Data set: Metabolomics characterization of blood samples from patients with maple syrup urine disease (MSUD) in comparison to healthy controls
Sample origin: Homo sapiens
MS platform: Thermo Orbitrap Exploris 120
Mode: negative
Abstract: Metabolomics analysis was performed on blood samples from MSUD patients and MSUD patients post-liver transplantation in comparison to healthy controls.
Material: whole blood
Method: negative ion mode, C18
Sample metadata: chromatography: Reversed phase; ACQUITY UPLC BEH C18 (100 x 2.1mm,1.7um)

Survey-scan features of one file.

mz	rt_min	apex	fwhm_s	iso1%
128.8911	3.96	2.7e6	3	-
197.7562	3.96	3.1e5	4	-
102.9557	3.97	2.1e6	5	-
111.0189	3.97	1.5e6	23	-
243.1711	3.97	7.7e5	3	-
743.4048	3.97	6.3e5	3	41
189.8699	3.97	5.2e5	96	-
80.9737	3.98	2.7e6	2	-
215.8680	3.98	1.8e6	121	-
306.0468	3.98	4.4e5	3	-
139.0061	3.98	4.1e5	6	-
344.1823	3.98	3.8e5	4	-
92.9269	3.98	3.3e6	3	-
250.0249	3.98	4.7e5	4	-
259.1297	3.99	8.1e5	3	20
296.0178	3.99	7.0e5	3	-
228.0429	3.99	6.7e5	3	-
285.9892	3.99	5.5e5	4	24
74.0236	3.99	4.5e5	4	-
260.0537	3.99	3.1e5	3	-
298.0151	3.99	3.0e5	3	-
91.0190	3.99	7.4e5	3	-
90.9872	3.99	6.2e5	2	-
122.8931	4.01	8.1e5	100	-
286.1772	4.01	3.0e5	5	-
120.9538	4.01	1.5e6	17	-
197.7557	4.02	3.2e5	4	-
159.9812	4.02	3.6e5	7	-
92.9269	4.03	3.4e6	3	-
164.8386	4.03	4.4e5	2	-
80.9738	4.03	2.7e6	1	-
110.9250	4.03	1.8e6	7	-
89.0388	4.03	3.3e5	3	-
135.0303	4.04	1.5e6	24	-
241.1191	4.05	6.1e5	3	-
394.1614	4.05	2.8e6	3	23
102.9557	4.06	2.3e6	5	-
96.9590	4.07	2.2e6	2	-
82.9708	4.07	1.1e6	2	-
91.0060	4.07	3.3e5	4	-
259.1298	4.08	8.3e5	4	15
197.8577	4.08	3.5e5	3	-
344.1823	4.08	2.8e6	3	19
92.9269	4.09	3.5e6	5	-
80.9738	4.10	2.9e6	6	-
401.2399	4.11	2.6e6	6	23
163.8965	4.11	7.0e5	103	-
164.9265	4.12	8.0e5	134	-
92.9269	4.12	3.5e6	2	-
134.8937	4.12	1.8e6	21	-
108.9009	4.12	8.4e5	9	-
90.9870	4.12	7.5e5	4	-
197.7567	4.12	3.6e5	5	-
338.2447	4.13	1.1e6	4	-
221.8513	4.13	6.9e5	112	-
89.0084	4.13	3.0e5	5	-
128.8911	4.13	3.7e6	2	-
110.9250	4.13	2.1e6	7	-
91.0187	4.13	8.0e5	3	-
96.9590	4.14	2.1e6	4	-
130.0863	4.15	1.9e6	32	-
159.9812	4.15	3.6e5	7	-
108.9009	4.16	7.5e5	3	-
320.1612	4.16	3.7e5	3	-
112.9846	4.16	3.8e6	7	-
243.1711	4.17	3.6e5	3	-
197.8589	4.17	3.3e5	7	-
80.9738	4.17	3.0e6	2	-
112.9847	4.18	3.3e6	2	-
90.9863	4.18	7.5e5	2	-
197.7563	4.18	3.4e5	10	-
92.9269	4.19	4.0e6	4	-
102.9557	4.19	2.3e6	8	-
110.9249	4.19	2.0e6	2	-
91.0191	4.19	7.0e5	1	-
128.8914	4.20	3.2e6	2	-
82.9708	4.20	1.3e6	8	-
289.1015	4.20	8.5e5	3	16
333.0911	4.20	4.2e5	3	-
92.9269	4.20	3.4e6	1	-
80.9738	4.21	2.9e6	1	-
89.0386	4.22	3.4e5	11	-
155.9102	4.23	4.0e6	30	-
197.8588	4.23	3.5e5	4	-
96.9590	4.23	1.9e6	4	-
203.8438	4.23	7.3e5	128	-
223.8483	4.23	7.0e5	122	-
110.9250	4.24	2.1e6	5	-
104.9528	4.24	9.1e5	27	-
644.2613	4.24	3.6e5	2	-
89.0394	4.24	2.9e5	7	-
128.8911	4.25	3.8e6	5	-
241.1190	4.25	1.6e6	3	13
293.1142	4.26	1.2e6	3	20
989.3601	4.26	5.4e5	3	69
1034.4928	4.28	3.3e5	3	129
330.1669	4.30	3.1e5	3	-
96.9590	4.30	1.8e6	3	-
102.9557	4.31	2.3e6	5	-
751.8147	4.33	4.4e5	3	-
660.3098	4.33	3.8e5	3	67
134.8937	4.34	2.3e6	15	-
267.0734	4.34	1.4e6	88	-
279.0806	4.34	3.1e5	3	-
501.2840	4.34	3.0e5	5	-
96.9590	4.34	2.0e6	1	-
751.3132	4.34	5.5e5	2	30
130.9826	4.35	1.6e6	33	-
601.2829	4.35	3.1e5	3	-
108.9009	4.36	8.7e5	14	-
197.8591	4.36	3.6e5	8	-
177.8440	4.37	9.7e5	134	-
112.9845	4.38	3.6e6	1	-
82.9708	4.38	1.5e6	18	-
90.9862	4.38	7.9e5	8	-
94.9240	4.38	3.0e6	14	-
110.9249	4.40	2.3e6	4	-
96.9590	4.40	1.7e6	2	-
217.1076	4.40	5.2e5	3	-
197.7563	4.40	3.6e5	16	-
203.1283	4.41	3.3e5	2	-
116.9275	4.42	3.3e6	25	-
110.9249	4.42	2.5e6	3	-
538.2872	4.42	3.0e5	5	38
80.9738	4.43	3.2e6	14	-
164.8385	4.43	4.9e5	2	-
378.1665	4.43	3.8e5	3	-
195.7600	4.43	3.0e5	16	-
131.0703	4.44	6.4e5	4	-
203.0919	4.44	3.1e5	7	-
102.9557	4.45	2.5e6	17	-
96.9590	4.45	1.9e6	9	-
89.0075	4.45	3.1e5	3	-
110.9249	4.46	2.4e6	2	-
255.8219	4.47	2.8e6	139	-
80.9737	4.48	3.7e6	2	-
197.8596	4.49	3.6e5	9	-
92.9270	4.50	3.9e6	1	-
372.2134	4.50	7.0e5	3	-
112.9845	4.50	3.7e6	1	-
80.9737	4.50	3.3e6	1	-
275.1036	4.51	5.9e5	2	-
197.0973	4.51	4.9e5	4	-
89.0386	4.51	3.3e5	8	-
96.9210	4.52	6.2e5	44	-
201.1126	4.52	3.5e5	3	-
120.9538	4.53	1.8e6	30	-
130.9826	4.53	1.6e6	15	-
166.9235	4.53	2.9e5	84	-
80.9738	4.54	3.5e6	3	-
112.9845	4.54	3.5e6	3	5
227.0379	4.54	5.2e5	5	-
110.9250	4.56	2.4e6	5	-
111.0189	4.56	1.6e6	25	-
186.1128	4.57	1.4e6	3	11
179.8411	4.57	9.3e5	135	-
80.9738	4.58	3.4e6	1	-
300.1926	4.58	4.4e5	2	-
112.9845	4.58	3.6e6	1	-
110.9250	4.61	2.6e6	3	-
287.1433	4.61	6.6e5	3	-
178.9770	4.62	1.3e6	125	-
104.9528	4.62	9.6e5	26	-
277.1555	4.62	5.4e5	4	18
209.0450	4.62	4.6e5	6	-
358.1980	4.63	5.8e5	3	-
112.9845	4.63	3.8e6	10	-
514.3234	4.63	3.4e6	3	30
108.9009	4.63	1.0e6	15	-
444.2457	4.63	3.0e5	2	-
102.9557	4.64	2.5e6	4	-
451.3282	4.64	8.0e5	3	28
111.0189	4.65	1.5e6	5	-
165.0549	4.66	2.9e6	4	10
120.9538	4.66	1.9e6	3	-
110.9249	4.67	2.7e6	4	-
171.1018	4.67	3.4e5	4	-
119.0492	4.67	3.2e5	4	-
111.0189	4.67	1.4e6	4	-
215.0919	4.67	3.0e5	3	-
80.9738	4.68	3.8e6	7	-
134.8937	4.69	2.3e6	14	-
94.9240	4.69	3.1e6	14	-
211.1131	4.69	1.4e6	3	14
570.7983	4.69	3.9e5	3	65
967.8833	4.71	4.2e5	7	122
372.2136	4.73	3.0e5	3	-
108.9009	4.74	1.1e6	4	-
358.1980	4.74	2.5e6	3	22
968.8854	4.74	3.3e5	7	-
80.9738	4.75	3.6e6	2	-
197.7560	4.75	3.5e5	21	-
90.9869	4.75	8.4e5	5	-
209.8333	4.77	3.0e6	129	-
130.9826	4.77	1.6e6	6	-
164.8385	4.77	4.8e5	3	-
197.7542	4.77	3.2e5	2	-
91.0179	4.78	7.1e5	9	-
160.9817	4.78	3.5e5	51	-
110.8979	4.79	7.4e5	45	-
